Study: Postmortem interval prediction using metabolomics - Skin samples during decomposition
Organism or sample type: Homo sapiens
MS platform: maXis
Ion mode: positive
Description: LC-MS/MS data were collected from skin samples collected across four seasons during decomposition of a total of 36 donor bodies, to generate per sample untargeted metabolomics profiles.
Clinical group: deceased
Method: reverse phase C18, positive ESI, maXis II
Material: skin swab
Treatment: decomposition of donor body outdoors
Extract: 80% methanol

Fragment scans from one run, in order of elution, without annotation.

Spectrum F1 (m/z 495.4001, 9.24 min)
495.399 100
177.123 9
95.087 8
165.115 8
487.819 8
182.117 7
165.135 7
283.160 7
405.304 6
177.098 6
284.051 6
480.309 6
211.103 5
260.027 5
159.116 4
363.798 4
493.377 4
493.468 4
489.816 3
397.452 3
475.664 3
334.813 2

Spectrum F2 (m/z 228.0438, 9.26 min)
228.043 100
209.159 33
191.133 16
189.122 16
133.104 15
127.112 11
180.900 6

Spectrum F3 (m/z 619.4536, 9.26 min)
619.456 100
395.363 57
237.149 28
383.305 28
419.261 27
381.302 18
617.466 16
411.348 13
581.409 12
396.383 11
617.420 11
455.946 10
355.281 10
377.333 10
267.216 10
113.134 10
328.318 10
617.295 10
616.533 9
307.163 9
263.181 9
555.001 9
229.161 8
421.248 8
171.147 8
384.130 8
145.097 8
239.158 8

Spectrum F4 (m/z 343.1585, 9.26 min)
163.077 100
164.077 24
325.195 15
267.138 14
105.021 13
341.088 12
195.108 12
341.236 10
249.194 9
163.031 8
282.275 8
291.205 8
297.254 8

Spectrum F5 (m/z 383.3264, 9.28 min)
96.093 100
153.157 99
183.178 81
119.085 74
171.090 72
139.152 71
107.098 56
135.121 56
233.229 53
229.137 51
95.087 49
197.134 48
247.245 43
338.322 38
381.114 37
365.237 36
227.170 22
272.893 20
227.048 12

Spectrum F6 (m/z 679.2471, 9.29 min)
365.141 100
337.104 36
338.115 16
366.125 13
337.029 12
359.223 9
676.503 9
391.235 9
677.468 8
233.082 7
676.457 7
440.257 7
228.186 6
221.162 6
275.141 6
417.318 6
411.378 5
597.851 5
375.329 5
555.369 5
131.079 5
159.106 5
277.174 5
365.038 5
390.254 5
329.198 5
223.174 5
339.117 5

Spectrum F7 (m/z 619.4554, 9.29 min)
619.452 100
318.187 14
617.454 13
237.133 11
437.359 10
395.370 9
163.152 9
405.305 9
355.285 8
383.284 8
159.121 8
227.211 8
161.130 8
183.182 8
384.303 7
476.356 7
227.162 7
540.008 7
617.396 7
95.092 6
307.190 6
246.932 6
189.160 6
191.097 6
139.076 6
248.908 6
398.265 6
257.192 6

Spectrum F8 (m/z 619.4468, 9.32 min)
619.450 100
237.147 17
617.467 14
238.150 13
384.321 12
438.371 12
617.349 10
477.347 9
453.355 9
175.085 8
400.317 8
615.439 8
422.313 8
307.187 8
311.249 8
383.259 8
405.158 8
153.088 7
616.458 7
234.161 7
291.203 7
447.294 7
108.090 7
479.368 7
159.125 7
381.310 7
179.124 7
419.271 7

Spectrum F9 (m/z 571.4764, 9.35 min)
411.357 100
299.262 29
412.371 22
412.312 14
413.365 13
383.334 13
261.142 12
123.097 10
337.084 9
235.240 9
249.187 9
261.097 9
413.254 9
251.179 8
250.167 8
386.329 8
281.251 8
181.122 8
164.118 8
165.118 8
433.265 8
153.095 7
396.364 7
117.089 7
275.262 7
299.233 7
569.420 7
281.229 7

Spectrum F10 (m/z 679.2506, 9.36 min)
365.135 100
337.105 52
366.145 46
338.106 29
677.487 12
677.536 10
377.231 9
675.484 9
143.089 7
339.100 7
393.263 7
676.474 7
425.283 6
339.157 6
366.070 5
101.071 5
663.460 5
176.115 5
221.108 5
233.175 5
215.131 5
507.404 5
676.703 5
325.215 4
399.223 4
198.107 4
269.148 4
389.248 4

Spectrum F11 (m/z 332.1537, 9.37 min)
149.062 100
315.118 21
108.915 12
243.216 10
150.074 9
330.176 8
265.099 7

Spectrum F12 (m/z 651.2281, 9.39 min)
337.103 100
338.099 23
649.463 19
648.495 8
647.481 6
245.251 6
366.157 6
141.166 5
339.105 5
393.203 5
211.122 5
647.445 5
451.333 5
649.542 5
124.093 4
162.903 4
338.000 4
309.169 4
633.475 4
